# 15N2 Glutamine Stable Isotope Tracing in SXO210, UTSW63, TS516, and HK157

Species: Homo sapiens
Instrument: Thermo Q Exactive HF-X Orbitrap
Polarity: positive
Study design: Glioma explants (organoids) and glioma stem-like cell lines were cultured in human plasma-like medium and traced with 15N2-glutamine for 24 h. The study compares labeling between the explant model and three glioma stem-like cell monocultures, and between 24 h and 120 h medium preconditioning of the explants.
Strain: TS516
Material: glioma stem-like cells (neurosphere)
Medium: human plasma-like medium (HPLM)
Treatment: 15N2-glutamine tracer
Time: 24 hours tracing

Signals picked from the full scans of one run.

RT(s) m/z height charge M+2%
631 358.871 6.6e4 - -
631 262.897 6.5e4 - -
631 122.106 6.3e4 - -
631 186.123 4.7e4 - -
631 254.979 4.4e4 - -
631 322.824 4.4e4 - -
631 212.842 4.2e4 - -
631 220.886 4.0e4 - -
631 345.086 3.9e4 - -
631 198.866 3.9e4 - -
633 313.063 4.6e4 - -
634 156.076 2.4e5 - -
634 90.074 3.6e4 - -
634 399.143 2.9e4 - -
635 91.054 2.2e5 - -
637 353.025 1.3e5 - -
637 465.145 3.0e4 - -
638 94.929 1.5e5 - -
638 80.948 1.1e5 - -
638 220.924 5.1e4 - -
638 122.078 5.0e4 - -
638 196.877 4.4e4 - -
638 398.849 4.0e4 - -
640 96.921 1.1e5 - -
640 164.929 8.5e4 - -
640 122.084 6.4e4 - -
640 122.073 4.8e4 - -
641 103.061 5.4e4 - -
642 244.932 4.7e4 - -
643 171.149 4.9e5 - -
643 136.061 1.6e5 - -
644 444.029 1.7e5 - -
644 445.026 1.3e5 - -
644 112.895 8.3e4 - -
644 158.921 8.1e4 - -
644 250.891 4.7e4 - -
644 82.945 4.3e4 - -
644 295.058 3.1e4 - -
645 104.992 1.2e5 - -
645 304.898 7.8e4 - -
645 467.008 5.3e4 - -
645 466.011 5.2e4 - -
645 309.164 4.7e4 - -
645 260.906 4.1e4 - -
645 202.885 2.9e4 - -
647 175.143 3.3e5 - -
647 90.074 4.6e4 - -
647 200.893 4.0e4 - -
648 113.071 4.2e4 - -
648 506.943 3.3e4 - -
648 105.042 3.0e4 - -
649 78.955 3.2e5 - -
649 320.872 6.4e4 - -
650 269.017 1.0e5 - -
650 484.974 9.2e4 - -
650 375.007 5.3e4 - -
650 294.876 3.2e4 - -
650 507.941 3.1e4 - -
650 486.968 2.8e4 - -
651 322.909 5.7e4 - -
651 266.865 4.9e4 - -
651 72.081 4.1e4 - -
651 528.938 2.9e4 - -
653 485.971 5.4e4 - -
653 296.925 2.9e4 - -
654 142.948 1.3e5 - -
654 162.899 5.5e4 - -
654 506.956 3.8e4 - -
655 156.980 5.3e4 - -
658 236.898 4.0e4 - -
660 258.979 8.1e4 - -
660 90.074 4.4e4 - -
660 252.047 3.3e4 - -
660 340.970 2.9e4 - -
661 236.997 2.7e5 - -
661 252.971 1.7e5 - -
661 483.990 3.1e4 - -
662 91.054 1.8e5 - -
662 274.953 7.0e4 - -
662 268.945 3.7e4 - -
662 215.015 3.4e4 - -
664 224.831 3.6e4 - -
664 168.945 3.5e4 - -
665 160.901 4.5e5 - -
665 372.070 2.8e4 - -
667 278.902 4.9e4 - -
667 72.045 2.9e4 - -
668 171.149 4.6e5 - -
668 199.998 5.3e4 - -
668 130.061 3.3e4 - -
669 446.082 4.9e4 - -
670 424.100 1.2e5 - -
670 72.044 6.3e4 - -
671 149.023 2.9e5 - -
671 164.128 2.2e5 - -
672 88.075 5.0e5 - -
672 204.153 5.5e4 - -
672 302.822 3.0e4 - -
674 90.074 4.3e4 - -
674 284.847 3.0e4 - -
